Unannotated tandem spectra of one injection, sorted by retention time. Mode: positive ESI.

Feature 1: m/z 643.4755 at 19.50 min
strong (>30%): 303.2295 304.2318
medium (5-30%): 93.0665 95.0836 107.0866 109.1004 121.1018 131.0859 135.1219 137.1311 149.1306 161.1311 163.1491 177.1252 181.1183 207.1382 221.1489 247.1665 257.2276 261.1841 285.2150 287.2304 305.2452 321.2396 322.2480 607.4738 643.4820
weak (<5%): 147.1173

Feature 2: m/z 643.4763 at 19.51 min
strong (>30%): 303.2300 304.2312
medium (5-30%): 81.0694 95.0832 107.0871 109.1004 121.1011 123.1180 149.1301 151.1436 161.1378 163.1478 177.1620 191.1021 207.1304 221.1500 247.1652 269.2179 285.2197 287.2405 288.2368 305.2470 306.2504 321.2456 322.2389 607.4164 607.4784 608.4572

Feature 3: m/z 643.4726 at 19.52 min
strong (>30%): 303.2315
medium (5-30%): 81.0684 93.0696 95.0862 109.0995 121.1030 135.1163 149.1305 227.1818 233.1494 257.2240 285.2206 304.2319 305.2418 321.2370
weak (<5%): 123.1194 133.0968 147.1193 157.1010 163.1514 193.1159 247.1718 261.1898 263.2041 287.2308 321.3129 607.4698 607.5316

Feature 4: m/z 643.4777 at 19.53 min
strong (>30%): 303.2303
medium (5-30%): 81.0678 95.0852 107.0872 109.1036 121.1001 123.1193 135.1148 147.1191 149.1328 150.1335 161.1294 163.1445 167.1022 175.1435 193.1213 229.1581 247.1692 257.2329 263.1909 267.2068 269.2261 285.2198 286.2254 304.2324 305.2417 321.2468 607.4685

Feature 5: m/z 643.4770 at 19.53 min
strong (>30%): 303.2304
medium (5-30%): 95.0835 107.0821 109.1014 135.1179 149.1294 163.1448 247.1663 258.2307 285.2241 286.2178 287.2381 304.2329 305.2470 321.2454 643.4852
weak (<5%): 83.0880 121.1051 123.1190 137.1337 175.1476 193.1176 217.1658 245.1849 257.2308 263.1992 306.2459 607.4540

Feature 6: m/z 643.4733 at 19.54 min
strong (>30%): 303.2298
medium (5-30%): 95.0840 109.1007 121.1005 123.1176 135.1150 137.1332 147.1105 149.1343 163.1559 167.1062 175.1401 233.1505 247.1724 257.2266 269.2326 285.2187 287.2401 304.2310 305.2423 321.2383 607.4703 608.4798
weak (<5%): 81.0708 223.1607 267.2189 321.3133 625.4907

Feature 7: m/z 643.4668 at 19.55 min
strong (>30%): 303.2300
medium (5-30%): 95.0853 107.0864 109.1020 121.1021 123.1205 135.1165 137.1277 139.0682 149.1283 161.1313 163.1159 163.1444 177.1613 207.1402 233.1477 245.1915 247.1697 257.2270 269.2207 285.2214 286.2130 287.2380 287.2763 304.2367 305.2437 321.2432 607.4592

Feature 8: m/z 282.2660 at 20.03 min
strong (>30%): 69.0694 81.0693 83.0842 95.0842 97.0989 100.0756 111.1141
medium (5-30%): 67.0547 70.0713 71.0863 72.0818 79.0510 85.0999 86.0569 93.0677 96.0892 97.0659 98.1052 107.0864 109.1040 111.0786 114.0891 121.1007 125.0962 128.1062 135.1148 142.1186 265.2535

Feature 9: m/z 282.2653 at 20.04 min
strong (>30%): 69.0689 71.0854 81.0695 83.0847 95.0854 97.1010 100.0767 111.0781 135.1165
medium (5-30%): 67.0538 72.0789 79.0540 83.0498 85.1006 86.0589 86.0994 93.0694 97.0631 109.1016 111.1170 114.0908 121.1000 123.1181 125.0922 139.1183 143.1408 149.1335 265.2584

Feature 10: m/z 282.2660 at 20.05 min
strong (>30%): 69.0696 81.0697 83.0851 95.0852 97.1005 100.0764
medium (5-30%): 67.0534 71.0853 72.0450 79.0548 85.0981 86.0616 93.0699 97.0646 107.0847 109.0991 110.0998 111.0784 111.1178 114.0912 121.0999 123.1129 125.0966 128.1055 135.1190 139.1088 149.1314 247.2422

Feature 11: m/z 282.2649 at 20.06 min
strong (>30%): 69.0691 71.0852 81.0697 83.0852 97.0635 97.1026 135.1185
medium (5-30%): 67.0529 70.0713 72.0871 83.0457 84.0840 85.1006 86.0580 86.0938 93.0717 95.0869 96.0908 100.0783 107.0842 109.1017 111.0813 111.1148 114.0892 121.0996 123.1219 125.0971 128.1131

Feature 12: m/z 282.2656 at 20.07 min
strong (>30%): 69.0690 83.0839 95.0851 97.1005 111.0796 121.0991
medium (5-30%): 67.0537 70.0716 71.0845 79.0543 81.0708 84.0887 85.0985 86.0605 93.0711 97.0632 98.0667 100.0747 100.1108 107.0818 109.1003 111.1176 114.0920 125.0985 128.1057 135.1158 139.1156 149.1409

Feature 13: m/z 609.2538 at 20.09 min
strong (>30%): 271.2416 550.2491 577.2402 591.2476 591.3963

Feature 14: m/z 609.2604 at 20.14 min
strong (>30%): 609.2626
medium (5-30%): 591.2410 591.2967 592.2615
weak (<5%): 215.1765

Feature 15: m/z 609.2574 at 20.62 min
strong (>30%): 609.2638
medium (5-30%): 550.2562 591.2621 592.2431
weak (<5%): 229.1694 591.1870 592.3303

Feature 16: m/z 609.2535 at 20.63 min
strong (>30%): 531.2477 591.2603 592.2413
medium (5-30%): 394.2603 591.5244

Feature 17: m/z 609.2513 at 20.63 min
strong (>30%): 591.2505 592.2701
medium (5-30%): 531.2641 591.3625

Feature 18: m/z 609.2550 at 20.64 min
strong (>30%): 591.2685 592.2632
medium (5-30%): 504.2335 531.3037 559.2346 593.2956

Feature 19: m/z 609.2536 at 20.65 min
strong (>30%): 591.2604 592.2690
medium (5-30%): 415.9577 531.2305 532.2391 550.2450 559.2259 560.2091 582.6384

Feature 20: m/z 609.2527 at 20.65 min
strong (>30%): 591.2505 592.2595
medium (5-30%): 227.1908 267.2367 486.2412 515.7073 531.2414 531.2957 550.2107 550.2603 559.2264 560.2341 591.4560 593.2581

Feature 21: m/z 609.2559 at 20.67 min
strong (>30%): 591.2592 592.2657
medium (5-30%): 496.1613 521.2859 531.2410 546.9275 559.2376 560.2192 577.2419 593.2592
weak (<5%): 573.1672

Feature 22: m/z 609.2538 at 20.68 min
strong (>30%): 591.2562 592.2560
medium (5-30%): 531.2426 531.2833 532.2371 535.2687 549.2401 549.4005 550.2596 551.2631 559.2271 560.2312 577.2315 591.4392 591.6633
weak (<5%): 528.0602

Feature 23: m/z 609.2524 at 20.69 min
strong (>30%): 591.2576
medium (5-30%): 515.2351 531.2316 531.2983 549.2498 550.2480 560.2687 592.2747 592.3571 593.2635
weak (<5%): 591.4307

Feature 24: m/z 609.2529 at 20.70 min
strong (>30%): 591.2546 592.2589
medium (5-30%): 293.2476 321.9621 531.2238 531.3051 532.2557 550.2430 559.2324 593.2659

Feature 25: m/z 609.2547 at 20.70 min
strong (>30%): 591.2581
medium (5-30%): 284.2357 521.2461 531.2252 532.2350 549.2525 559.2074 559.2432 577.2405 592.2621

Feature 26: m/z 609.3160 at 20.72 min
strong (>30%): 591.2491 592.2542
medium (5-30%): 531.2535 550.2571 559.2156 593.2651 593.3256

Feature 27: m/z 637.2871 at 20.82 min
strong (>30%): 581.2327
medium (5-30%): 337.0131 393.0779 525.1983 526.1652 582.2460

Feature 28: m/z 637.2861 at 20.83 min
strong (>30%): 581.2377
medium (5-30%): 393.0837 525.1762 582.2453 583.2485
weak (<5%): 394.0746 583.2025 588.7880 623.6174

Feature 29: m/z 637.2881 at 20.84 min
strong (>30%): 581.2398
medium (5-30%): 525.1805 582.2427 582.3073 583.2416
weak (<5%): 338.1706 393.0886 416.1710 525.2585 526.1799 602.3996

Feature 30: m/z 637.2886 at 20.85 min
strong (>30%): 581.2378
medium (5-30%): 525.1845 582.2476
weak (<5%): 337.0424 526.2087 581.0796 581.4697 583.2566

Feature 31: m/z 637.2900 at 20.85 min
strong (>30%): 581.2402
medium (5-30%): 393.0834 525.1981 526.1842 582.2425 583.2534
weak (<5%): 337.0139 581.5150

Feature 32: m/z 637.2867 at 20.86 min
strong (>30%): 581.2413 582.2374
medium (5-30%): 337.0314 525.1938 581.4752
weak (<5%): 147.1121 161.1229 163.1535 269.2656 393.0923 469.1073 470.7511 583.2319

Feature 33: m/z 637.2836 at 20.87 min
strong (>30%): 581.2418 582.2432
medium (5-30%): 393.0892 394.1417 525.1784 526.2143 583.2449
weak (<5%): 253.7627 515.3812

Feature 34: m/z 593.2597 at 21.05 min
strong (>30%): 213.1840 269.2226 287.2643 558.2065 591.2716

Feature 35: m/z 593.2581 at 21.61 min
strong (>30%): 335.2581 533.2379

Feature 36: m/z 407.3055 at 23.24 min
strong (>30%): 179.1061
medium (5-30%): 81.0767 95.0435 107.0823 121.0685 133.1018 135.1137 161.1069 180.1100 197.1227 229.2129

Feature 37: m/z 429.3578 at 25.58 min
strong (>30%): 165.0908
medium (5-30%): 71.0856 81.0668 85.1015 149.0871 163.1127 166.1017 177.0912 191.1084 205.1245 219.1445
weak (<5%): 178.0960 187.1082 220.1324

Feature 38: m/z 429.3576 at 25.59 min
strong (>30%): 165.0906
medium (5-30%): 71.0836 149.0938 149.1261 163.1079 166.0956 177.0940 191.1040 205.1234 219.1341 233.1458 289.2166 429.3607
weak (<5%): 81.0676 85.1024 109.1035 137.1325 151.0743 175.1104 178.0954 201.1274 247.1705 248.1900 261.2198 303.2217 317.2531 319.3184

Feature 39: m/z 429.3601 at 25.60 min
strong (>30%): 165.0910
medium (5-30%): 71.0853 85.1007 149.0996 163.1113 166.0935 177.0942 191.1108 205.1222 219.1375
weak (<5%): 69.0701 97.1043 99.1169 109.0965 129.0768 135.0812 139.0732 175.1123 187.1134 193.1199 203.1412 233.1540 247.1732 261.1793 261.2204 275.1903 289.2348 411.3683

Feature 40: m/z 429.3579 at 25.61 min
strong (>30%): 165.0898
medium (5-30%): 71.0873 81.0702 85.0994 149.0926 163.1091 166.0935 177.0932 191.1059 205.1247 219.1357 233.1554 303.2256
weak (<5%): 67.0639 86.1016 95.0855 97.1038 111.1139 112.1204 155.1085 164.1130 186.1058 187.1201 193.1277 206.1192 219.1755 220.1520 275.1898

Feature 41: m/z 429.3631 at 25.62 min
strong (>30%): 165.0895
medium (5-30%): 71.0847 81.0679 85.1005 149.0965 163.1102 166.0943 177.0889 191.1029 205.1216 219.1387 233.1505 289.2153
weak (<5%): 83.0889 150.0867 164.1112 215.1333 247.1393 247.1702 261.1807 275.1986 359.2852

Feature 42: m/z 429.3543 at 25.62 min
strong (>30%): 165.0892
medium (5-30%): 85.1009 149.0977 163.1106 166.0874 177.0884 191.1051 205.1190 219.1393 233.1498
weak (<5%): 71.0852 83.0838 95.0878 109.1024 123.1141 150.1316 159.1183 175.1192 189.1274 201.1246 203.1326 247.1651 289.2451 303.2569 401.3213 411.3473

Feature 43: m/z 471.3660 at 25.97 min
strong (>30%): 317.2103
medium (5-30%): 318.2193

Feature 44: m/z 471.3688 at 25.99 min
strong (>30%): 317.2121
medium (5-30%): 318.2016

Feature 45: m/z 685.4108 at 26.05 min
strong (>30%): 685.4302
medium (5-30%): 685.8261

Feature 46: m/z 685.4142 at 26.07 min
strong (>30%): 685.4357

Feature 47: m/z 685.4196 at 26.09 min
strong (>30%): 685.4263

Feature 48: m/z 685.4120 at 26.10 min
strong (>30%): 528.2650

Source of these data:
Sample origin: Eremophila fraseri
Mass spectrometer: micrOTOF-Q II
Run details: material: leaf extract; setting: eremean; phylogenetic clade: h11
Study: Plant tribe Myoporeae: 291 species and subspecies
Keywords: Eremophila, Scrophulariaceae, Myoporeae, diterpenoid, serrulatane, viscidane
